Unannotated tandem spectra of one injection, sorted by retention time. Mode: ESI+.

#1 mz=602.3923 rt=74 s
mz <- c(184.0731, 499.2329, 520.3397, 526.3330, 544.3410, 558.2965, 602.3939)
intensity <- c(289, 21, 173, 51, 999, 113, 96)

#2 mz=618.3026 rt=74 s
mz <- c(184.0732, 499.2202, 520.3421, 526.3250, 544.3402, 558.2928, 566.3194, 602.3312, 602.3910, 618.3085)
intensity <- c(194, 26, 72, 35, 999, 71, 21, 41, 69, 210)

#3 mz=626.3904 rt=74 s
mz <- c(104.1088, 184.0730, 502.2617, 544.3398, 550.3318, 558.2952, 568.3398, 618.1808, 618.3090, 626.3887)
intensity <- c(35, 179, 44, 509, 41, 55, 999, 76, 267, 96)

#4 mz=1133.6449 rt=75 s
mz <- c(184.0741, 544.3416, 566.3219, 568.3392, 590.3209, 1111.6742, 1133.6572)
intensity <- c(20, 147, 42, 158, 38, 999, 566)

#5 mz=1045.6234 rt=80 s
mz <- c(184.0735, 502.3292, 520.3405, 526.3315, 544.3408, 568.3401, 1045.6267)
intensity <- c(110, 34, 652, 26, 999, 24, 645)

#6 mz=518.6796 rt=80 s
mz <- c(86.0957, 124.9977, 125.0061, 184.0723, 313.2758, 415.2357, 473.1852, 500.3117)
intensity <- c(68, 137, 27, 999, 22, 124, 53, 82)

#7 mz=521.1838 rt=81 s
mz <- c(86.0977, 104.1082, 105.1110, 124.9997, 184.0738, 185.0767, 338.2777, 502.3286, 503.3337, 519.6784)
intensity <- c(36, 191, 49, 57, 999, 254, 30, 26, 419, 49)

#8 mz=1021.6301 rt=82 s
mz <- c(184.0733, 502.3288, 507.2465, 520.3403, 544.3401, 566.3195, 1021.6253)
intensity <- c(25, 25, 116, 999, 252, 150, 442)

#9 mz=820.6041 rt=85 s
mz <- c(133.0852, 177.1116, 502.2595, 542.3207, 558.2839, 618.1821, 618.3063, 635.3837, 803.5715, 820.5975)
intensity <- c(26, 19, 10, 8, 20, 12, 107, 114, 19, 999)

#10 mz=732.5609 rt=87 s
mz <- c(89.0606, 133.0858, 177.1118, 221.1375, 499.2226, 503.3057, 547.3328, 558.2949, 715.5238, 730.2007)
intensity <- c(57, 226, 165, 43, 181, 41, 999, 825, 99, 36)

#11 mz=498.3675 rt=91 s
mz <- c(86.0968, 104.1074, 124.9992, 184.0727, 185.0762, 186.0775, 480.3343)
intensity <- c(24, 31, 59, 999, 446, 373, 149)

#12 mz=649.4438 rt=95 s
mz <- c(459.2794, 627.4639, 644.4949, 649.4509)
intensity <- c(152, 15, 622, 999)

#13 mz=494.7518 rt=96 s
mz <- c(104.1069, 131.0831, 165.0312, 184.0735, 229.0017)
intensity <- c(191, 123, 34, 999, 203)

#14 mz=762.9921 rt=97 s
mz <- c(104.1072, 177.1110, 371.2273, 478.3278, 496.3383, 515.3132, 526.3052, 534.2940, 539.4151, 556.4421)
intensity <- c(123, 39, 371, 95, 44, 57, 62, 58, 63, 999)

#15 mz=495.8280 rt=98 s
mz <- c(60.0831, 86.0978, 104.1080, 124.9999, 166.0622, 184.0731, 258.1095, 313.2737, 419.2549, 478.3297)
intensity <- c(21, 64, 253, 93, 20, 999, 48, 115, 40, 666)

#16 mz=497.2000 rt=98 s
mz <- c(86.0975, 104.1078, 105.1107, 124.9998, 184.0733, 185.0762, 313.2732, 314.2770, 478.3284, 479.3330)
intensity <- c(39, 195, 59, 69, 999, 272, 29, 50, 41, 433)

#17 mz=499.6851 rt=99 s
mz <- c(104.1073, 124.9996, 184.0734, 185.0762, 186.0776, 187.0806, 314.2772, 479.3323, 481.3373, 497.3421)
intensity <- c(97, 100, 999, 437, 281, 74, 85, 189, 273, 476)

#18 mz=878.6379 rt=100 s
mz <- c(133.0848, 177.1122, 356.2903, 387.2889, 510.3000, 517.3686, 528.3085, 635.4016, 679.4105, 878.6413)
intensity <- c(26, 17, 7, 121, 56, 39, 340, 9, 85, 999)

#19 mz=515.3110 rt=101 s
mz <- c(104.1073, 184.0730, 240.0988, 313.2730, 419.2567, 449.1973, 478.2606, 478.3299, 489.3196, 515.3149)
intensity <- c(345, 64, 67, 161, 60, 115, 110, 627, 999, 963)

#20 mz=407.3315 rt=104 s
mz <- c(133.0854, 149.0265, 195.1288, 239.1496, 239.1730, 240.0996, 347.0287, 347.1805, 365.1959, 365.2172)
intensity <- c(309, 74, 136, 999, 113, 94, 318, 318, 93, 93)

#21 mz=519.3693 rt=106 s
mz <- c(104.1073, 146.9807, 314.2791, 407.3342, 424.3636, 429.3189, 459.2482, 460.2519, 473.3441, 484.3334)
intensity <- c(40, 23, 24, 34, 39, 355, 53, 355, 999, 47)

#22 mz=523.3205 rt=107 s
mz <- c(86.0978, 104.1081, 105.1107, 125.0000, 184.0739, 185.0766, 340.2927, 504.3429, 505.3487, 521.6879)
intensity <- c(31, 171, 44, 59, 999, 230, 40, 21, 400, 37)

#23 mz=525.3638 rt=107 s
mz <- c(104.1072, 125.0003, 184.0735, 185.0763, 186.0779, 340.2922, 505.3487, 507.3569, 523.3593, 525.3657)
intensity <- c(27, 40, 487, 169, 66, 31, 144, 66, 559, 999)

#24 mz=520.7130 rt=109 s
mz <- c(104.1078, 125.0001, 184.0731, 461.2512, 492.3466, 502.3271, 510.3540)
intensity <- c(65, 49, 999, 69, 60, 78, 845)

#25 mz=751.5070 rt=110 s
mz <- c(184.0726, 554.3598, 560.3115, 572.3704, 751.5172)
intensity <- c(101, 60, 19, 693, 999)

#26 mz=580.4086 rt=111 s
mz <- c(104.1075, 146.9819, 184.0730, 339.2892, 441.2408, 485.2651, 504.3441, 522.3557, 544.3386, 580.4093)
intensity <- c(20, 31, 135, 139, 30, 999, 51, 912, 561, 89)

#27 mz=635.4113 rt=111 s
mz <- c(184.0735, 339.2903, 485.2630, 504.3471, 522.3546, 544.3351, 580.3681, 580.4083, 635.4130)
intensity <- c(61, 12, 114, 38, 484, 72, 12, 27, 999)

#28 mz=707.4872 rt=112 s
mz <- c(177.1118, 503.3071, 702.5358, 707.4913)
intensity <- c(15, 129, 599, 999)

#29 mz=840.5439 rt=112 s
mz <- c(104.1071, 475.2123, 501.2287, 504.2728, 544.3349, 560.3056, 702.5331, 707.4928, 767.4916, 840.5422)
intensity <- c(9, 12, 11, 29, 15, 57, 7, 119, 276, 999)

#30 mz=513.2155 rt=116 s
mz <- c(184.0737, 185.0762, 186.0776, 325.2124, 393.1762, 457.1518, 495.3574, 513.2153)
intensity <- c(53, 25, 31, 55, 22, 999, 25, 277)

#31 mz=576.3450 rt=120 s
mz <- c(119.0854, 146.9819, 327.2897, 371.2423, 397.2006, 429.2419, 473.2639, 531.2717, 532.3369, 532.3841)
intensity <- c(83, 30, 108, 40, 26, 27, 999, 169, 963, 113)

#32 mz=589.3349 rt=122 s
mz <- c(59.0624, 531.3852, 575.4117, 589.3262)
intensity <- c(116, 29, 999, 799)

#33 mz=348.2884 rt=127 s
mz <- c(130.1572, 220.1243, 285.2893, 307.2712, 313.2639, 348.2868)
intensity <- c(33, 28, 999, 108, 23, 366)

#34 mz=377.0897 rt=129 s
mz <- c(147.0210, 165.0307, 241.0662, 274.9744, 292.9838, 317.2825, 321.0296, 335.2957, 352.3207, 377.0916)
intensity <- c(107, 96, 58, 58, 68, 111, 265, 659, 999, 417)

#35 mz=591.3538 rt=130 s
mz <- c(59.0630, 119.0861, 133.0642, 263.1273, 397.2022, 411.1812, 531.2738, 532.2763, 553.2545, 576.3317)
intensity <- c(83, 128, 64, 192, 148, 79, 887, 60, 93, 999)

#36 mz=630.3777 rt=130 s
mz <- c(100.1125, 119.0851, 263.1286, 531.2727, 576.3304, 591.3373, 618.1852, 618.3795, 630.3812)
intensity <- c(22, 50, 23, 188, 77, 119, 63, 999, 444)

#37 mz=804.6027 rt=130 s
mz <- c(133.0857, 177.1118, 397.1995, 531.2749, 576.3331, 591.3587, 618.1808, 618.3781, 630.3795, 804.6074)
intensity <- c(43, 20, 16, 73, 25, 141, 18, 211, 216, 999)

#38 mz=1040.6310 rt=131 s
mz <- c(184.0724, 492.3437, 509.3802, 510.3566, 553.2563, 591.3600, 618.3794, 630.3792, 804.6033, 1040.6288)
intensity <- c(21, 23, 28, 999, 418, 101, 57, 54, 774, 142)

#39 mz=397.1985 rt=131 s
mz <- c(119.0844, 131.0816, 135.0844, 175.0239, 263.1271, 296.1960, 313.2091, 332.2162, 352.3356, 397.2025)
intensity <- c(999, 94, 183, 127, 200, 94, 97, 183, 128, 699)

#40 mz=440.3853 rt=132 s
mz <- c(223.0527, 239.1470, 240.1502, 241.1534, 321.0289, 333.2469, 377.0888, 423.3550, 433.1525, 440.3801)
intensity <- c(70, 120, 110, 108, 273, 61, 492, 86, 999, 179)

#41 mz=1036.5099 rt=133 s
mz <- c(119.0854, 397.2043, 531.2747, 547.3583, 548.3012, 548.3614, 569.2317, 589.3262, 737.4803, 1036.5142)
intensity <- c(82, 86, 999, 76, 486, 59, 110, 470, 997, 314)

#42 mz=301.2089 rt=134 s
mz <- c(130.1593, 172.1121, 189.0129, 274.2723, 301.2117)
intensity <- c(397, 39, 41, 171, 999)

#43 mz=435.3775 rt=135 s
mz <- c(59.0631, 313.2067, 331.2155, 345.2316, 355.2171, 373.2238, 373.2619, 399.3069, 415.2808, 435.3796)
intensity <- c(65, 261, 467, 66, 24, 44, 58, 999, 441, 93)

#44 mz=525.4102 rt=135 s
mz <- c(124.9998, 184.0736, 185.0765, 507.3637)
intensity <- c(39, 999, 261, 78)

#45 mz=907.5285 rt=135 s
mz <- c(133.0852, 177.1125, 459.2805, 489.3558, 553.2550, 613.3461, 655.5029, 672.4204, 672.5231, 907.5411)
intensity <- c(26, 31, 238, 39, 431, 40, 23, 81, 999, 26)

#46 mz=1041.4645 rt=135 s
mz <- c(459.2775, 511.3638, 546.3492, 553.2551, 672.4233, 672.5244, 1041.4679)
intensity <- c(105, 21, 37, 999, 56, 531, 77)

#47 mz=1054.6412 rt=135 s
mz <- c(184.0727, 506.3636, 524.3712, 553.2570, 672.5270, 1041.4564, 1041.6824, 1054.6407)
intensity <- c(93, 24, 999, 183, 73, 26, 38, 186)

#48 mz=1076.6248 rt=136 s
mz <- c(487.2788, 524.3698, 546.3531, 1054.6385, 1076.6184)
intensity <- c(59, 129, 999, 22, 344)

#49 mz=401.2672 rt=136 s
mz <- c(119.0871, 134.1026, 135.0826, 378.2722, 401.2656)
intensity <- c(26, 18, 28, 267, 999)

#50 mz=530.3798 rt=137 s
mz <- c(131.0076, 274.2732, 341.3043, 347.3153, 369.2309, 378.2650, 401.2662, 401.3166, 471.3052, 530.3784)
intensity <- c(20, 54, 144, 62, 27, 13, 199, 76, 303, 999)

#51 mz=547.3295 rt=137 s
mz <- c(86.0974, 146.9817, 147.9841, 267.2704, 285.2784, 341.3058, 342.3101, 487.2798, 488.2838, 545.6110)
intensity <- c(33, 446, 29, 21, 40, 543, 268, 999, 889, 43)

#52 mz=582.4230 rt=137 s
mz <- c(184.0733, 343.3172, 489.2890, 503.2534, 506.3586, 524.3718, 531.2762, 548.3651, 562.3251, 582.4259)
intensity <- c(402, 23, 35, 241, 43, 999, 292, 79, 879, 104)

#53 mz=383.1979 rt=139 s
mz <- c(83.0492, 119.0859, 147.1173, 159.0193, 283.1509, 301.2117, 323.1818, 327.1364, 377.2665, 383.1976)
intensity <- c(28, 74, 30, 24, 25, 25, 41, 37, 920, 999)

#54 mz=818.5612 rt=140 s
mz <- c(133.0876, 177.1122, 371.2274, 506.2963, 526.3732, 546.3478, 562.3141, 567.4481, 584.4726, 818.5557)
intensity <- c(24, 32, 305, 23, 46, 23, 46, 51, 999, 955)

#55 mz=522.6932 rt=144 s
mz <- c(86.0962, 104.1070, 124.9990, 184.0723, 504.3502, 506.3691)
intensity <- c(28, 157, 129, 999, 289, 59)

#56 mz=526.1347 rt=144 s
mz <- c(86.0975, 104.1078, 105.1109, 124.9997, 184.0740, 185.0768, 186.0781, 343.3122, 507.3649, 508.3680)
intensity <- c(36, 219, 71, 61, 999, 375, 228, 39, 80, 483)

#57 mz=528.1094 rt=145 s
mz <- c(104.1084, 125.0012, 184.0735, 185.0766, 186.0780, 187.0809, 507.3688, 509.3705, 510.3704, 526.3801)
intensity <- c(98, 95, 931, 723, 886, 206, 105, 999, 192, 261)

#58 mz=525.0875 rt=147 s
mz <- c(86.0979, 104.1081, 105.1111, 125.0001, 184.0735, 185.0765, 258.1103, 342.3089, 506.3611, 507.3646)
intensity <- c(48, 235, 68, 79, 999, 324, 32, 71, 81, 638)

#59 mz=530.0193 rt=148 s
mz <- c(104.1069, 124.9997, 184.0739, 185.0766, 341.3048, 342.3083, 427.2796, 471.3054, 507.3655, 525.3737)
intensity <- c(61, 103, 949, 259, 139, 114, 129, 999, 344, 672)

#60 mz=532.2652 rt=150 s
mz <- c(119.0846, 120.0857, 133.0635, 236.1490, 343.2095, 398.2045, 473.2708, 473.3116, 473.3388, 532.2731)
intensity <- c(483, 94, 144, 103, 106, 181, 437, 437, 83, 999)

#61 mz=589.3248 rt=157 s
mz <- c(59.0628, 133.0855, 151.0936, 177.1126, 195.1234, 239.1481, 435.3685, 452.3952, 589.3287)
intensity <- c(234, 58, 21, 66, 35, 927, 569, 999, 841)

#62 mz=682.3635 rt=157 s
mz <- c(337.0246, 393.0871, 469.1181, 525.1802, 581.2435, 637.3058, 680.1761, 682.3642)
intensity <- c(28, 26, 18, 85, 219, 235, 6, 999)

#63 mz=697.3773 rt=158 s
mz <- c(337.0247, 393.0870, 525.1808, 581.2441, 637.3069, 695.3586, 697.3685)
intensity <- c(21, 29, 116, 468, 999, 79, 60)

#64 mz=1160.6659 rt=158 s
mz <- c(524.3723, 525.1814, 581.2427, 637.3051, 1160.6666)
intensity <- c(999, 52, 225, 280, 130)

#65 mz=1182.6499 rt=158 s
mz <- c(487.2806, 506.3610, 524.3712, 525.3752, 546.3528, 637.3069, 1160.6661, 1182.6514)
intensity <- c(42, 34, 999, 24, 849, 23, 149, 434)

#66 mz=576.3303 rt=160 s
mz <- c(119.0860, 227.1279, 355.2856, 371.2453, 397.2023, 399.2752, 525.3802, 531.2765, 560.4179, 576.3324)
intensity <- c(447, 154, 274, 316, 120, 419, 399, 999, 402, 468)

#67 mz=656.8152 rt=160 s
mz <- c(526.1851, 527.1877, 581.2439, 582.2474, 583.2514, 584.2542, 637.3076, 638.3106, 639.3145, 640.3167)
intensity <- c(39, 87, 97, 95, 388, 117, 283, 66, 999, 385)

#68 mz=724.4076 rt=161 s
mz <- c(88.1136, 637.3077, 659.2896, 724.4124)
intensity <- c(200, 13, 420, 999)

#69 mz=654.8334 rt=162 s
mz <- c(337.0249, 393.0873, 469.1183, 525.1814, 526.1848, 581.2427, 582.2469, 637.3044, 638.3086, 639.3140)
intensity <- c(75, 75, 42, 215, 94, 713, 380, 910, 999, 22)

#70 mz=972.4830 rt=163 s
mz <- c(525.1810, 581.2438, 582.2471, 637.3049, 638.3119, 654.3328, 655.3369, 972.4849)
intensity <- c(24, 150, 32, 999, 196, 272, 54, 139)

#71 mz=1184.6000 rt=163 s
mz <- c(119.0857, 397.2009, 411.1795, 531.2756, 548.3013, 581.2436, 637.3064, 638.3102, 654.3334, 1184.6011)
intensity <- c(24, 48, 23, 999, 69, 43, 228, 21, 48, 421)

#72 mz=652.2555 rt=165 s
mz <- c(184.0731, 279.2318, 502.3307, 503.4101, 520.3392, 520.3900, 520.4326, 579.2302, 635.2896, 637.2977)
intensity <- c(403, 119, 55, 87, 472, 31, 87, 82, 999, 37)

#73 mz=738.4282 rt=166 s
mz <- c(102.1283, 337.0249, 393.0865, 469.1164, 525.1805, 581.2434, 637.3055, 738.4227)
intensity <- c(90, 110, 117, 86, 390, 999, 539, 415)

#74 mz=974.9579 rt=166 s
mz <- c(525.1779, 581.2463, 637.3071, 638.3066, 639.3164, 654.3309, 655.3295, 659.2877, 660.2946, 738.4219)
intensity <- c(57, 307, 999, 178, 55, 159, 50, 557, 89, 804)

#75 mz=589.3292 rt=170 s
mz <- c(59.0626, 119.0850, 133.0648, 263.1277, 397.2018, 411.1810, 531.2740, 576.3336, 576.4058, 589.3259)
intensity <- c(377, 32, 17, 62, 51, 28, 518, 175, 11, 999)

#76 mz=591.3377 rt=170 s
mz <- c(59.0621, 119.0848, 531.2706, 532.2775, 576.3370, 589.3245, 591.3365)
intensity <- c(91, 30, 118, 71, 41, 999, 335)

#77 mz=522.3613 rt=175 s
mz <- c(104.1074, 149.0238, 167.0327, 184.0731, 191.0695, 356.2893, 379.2814, 391.2859, 504.3410, 522.3541)
intensity <- c(42, 233, 42, 309, 41, 68, 124, 121, 68, 999)

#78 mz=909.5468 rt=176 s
mz <- c(379.2820, 553.2560, 909.5475)
intensity <- c(119, 999, 131)

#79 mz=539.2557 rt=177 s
mz <- c(159.0791, 175.0151, 184.0732, 185.0765, 294.3154, 383.3348, 448.3168, 466.3276, 477.2515, 539.2527)
intensity <- c(647, 122, 582, 134, 238, 133, 124, 458, 129, 999)

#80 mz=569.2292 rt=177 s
mz <- c(159.0808, 175.0157, 184.0737, 185.0768, 466.3255, 483.1966, 521.3753, 539.2562, 539.3876, 569.2277)
intensity <- c(69, 21, 77, 29, 65, 37, 42, 186, 459, 999)

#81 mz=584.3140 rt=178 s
mz <- c(144.0559, 159.0801, 175.0148, 231.0780, 253.1209, 483.1934, 539.2538, 539.3878, 569.2310, 584.3132)
intensity <- c(25, 303, 75, 83, 57, 148, 999, 174, 678, 872)

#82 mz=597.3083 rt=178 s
mz <- c(59.0626, 159.0802, 231.0762, 455.1367, 483.1918, 539.2553, 539.3841, 569.2275, 584.3132, 597.3063)
intensity <- c(157, 72, 42, 98, 152, 772, 47, 176, 634, 999)

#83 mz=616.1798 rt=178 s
mz <- c(455.1263, 498.1490, 539.2517, 557.1626, 584.3119, 597.2703, 597.3101, 597.3532, 597.4460, 616.1765)
intensity <- c(39, 20, 78, 177, 97, 36, 318, 33, 75, 999)

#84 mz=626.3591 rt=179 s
mz <- c(88.1129, 498.1540, 539.2531, 557.1637, 597.3102, 616.1748, 616.4209, 616.4694, 626.3612)
intensity <- c(186, 44, 35, 175, 88, 999, 22, 29, 845)

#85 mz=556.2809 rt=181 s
mz <- c(159.0792, 223.0628, 285.0099, 299.0612, 355.0709, 357.0671, 371.1027, 373.0992, 539.2562, 554.2597)
intensity <- c(102, 46, 42, 70, 101, 63, 129, 111, 421, 999)

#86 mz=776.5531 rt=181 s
mz <- c(159.0801, 177.0906, 357.0648, 373.0989, 539.2561, 554.2590, 556.2654, 556.4425, 591.3528, 776.5558)
intensity <- c(42, 153, 53, 57, 338, 220, 97, 117, 41, 999)

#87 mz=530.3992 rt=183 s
mz <- c(119.0863, 173.1295, 201.1267, 263.1348, 313.3211, 351.1909, 365.2519, 397.1996, 471.3054, 530.4044)
intensity <- c(247, 76, 207, 117, 160, 203, 113, 429, 128, 999)

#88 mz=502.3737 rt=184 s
mz <- c(119.0862, 127.1118, 141.0910, 313.1959, 327.2514, 341.2323, 351.1963, 365.2414, 485.3400, 502.3764)
intensity <- c(39, 40, 36, 48, 371, 999, 47, 51, 40, 501)

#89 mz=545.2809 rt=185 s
mz <- c(119.0854, 183.0415, 229.0019, 263.1280, 307.1169, 397.2018, 411.1790, 435.1692, 531.2730, 545.2785)
intensity <- c(43, 44, 117, 81, 37, 84, 55, 234, 999, 93)

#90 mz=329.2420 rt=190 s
mz <- c(130.1563, 172.1185, 270.1463, 271.2621, 327.0776, 327.1502, 327.2000, 327.2505, 327.2884, 329.2426)
intensity <- c(109, 17, 16, 21, 78, 17, 29, 23, 277, 999)

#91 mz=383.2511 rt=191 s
mz <- c(323.2262, 341.2357, 359.2462, 367.2823, 383.2540)
intensity <- c(41, 285, 236, 999, 199)

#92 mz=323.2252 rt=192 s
mz <- c(97.9682, 147.0267, 261.1390, 269.1409, 302.3082, 302.3305, 323.2240)
intensity <- c(118, 385, 192, 65, 656, 138, 999)

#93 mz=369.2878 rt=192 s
mz <- c(239.0607, 271.1556, 323.2250, 341.2376, 342.0774, 359.2444, 369.2885)
intensity <- c(6, 9, 27, 166, 7, 170, 999)

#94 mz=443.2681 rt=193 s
mz <- c(323.2283, 327.2196, 341.2377, 345.2305, 359.2451, 383.2497, 401.2531, 413.2664, 439.3198, 443.2705)
intensity <- c(37, 105, 253, 126, 167, 72, 43, 142, 999, 167)

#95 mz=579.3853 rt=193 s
mz <- c(184.0739, 369.3333, 383.3154, 385.2591, 515.3099, 539.3934, 552.4026, 574.3832, 574.4247, 579.3845)
intensity <- c(64, 74, 101, 165, 167, 64, 301, 391, 123, 999)

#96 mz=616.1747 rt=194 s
mz <- c(203.1439, 219.1746, 597.4009, 616.1760)
intensity <- c(61, 999, 260, 182)

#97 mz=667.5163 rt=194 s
mz <- c(219.1742, 327.2231, 341.2388, 345.2328, 557.1654, 597.4021, 607.4982, 616.1793, 616.3500, 667.5178)
intensity <- c(303, 160, 132, 101, 185, 263, 184, 590, 119, 999)

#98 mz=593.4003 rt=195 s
mz <- c(327.2493, 355.2479, 363.1663, 377.2267, 399.3174, 419.2371, 449.2850, 475.3008, 521.3463, 593.4005)
intensity <- c(51, 27, 43, 115, 32, 27, 30, 30, 999, 617)

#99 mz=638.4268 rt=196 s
mz <- c(59.0628, 602.3553, 618.1797, 618.3275, 621.3057, 638.4265)
intensity <- c(76, 141, 30, 999, 32, 209)

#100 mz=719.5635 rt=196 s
mz <- c(184.0750, 413.2674, 602.3513, 618.3288, 621.3060, 621.3314, 638.3487, 638.4257, 638.5010, 719.5611)
intensity <- c(24, 27, 25, 240, 33, 17, 16, 185, 14, 999)

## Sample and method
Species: Mus musculus
Run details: time: 10 months; material: plasma; treatment: maternal Western diet plus BPA
Study: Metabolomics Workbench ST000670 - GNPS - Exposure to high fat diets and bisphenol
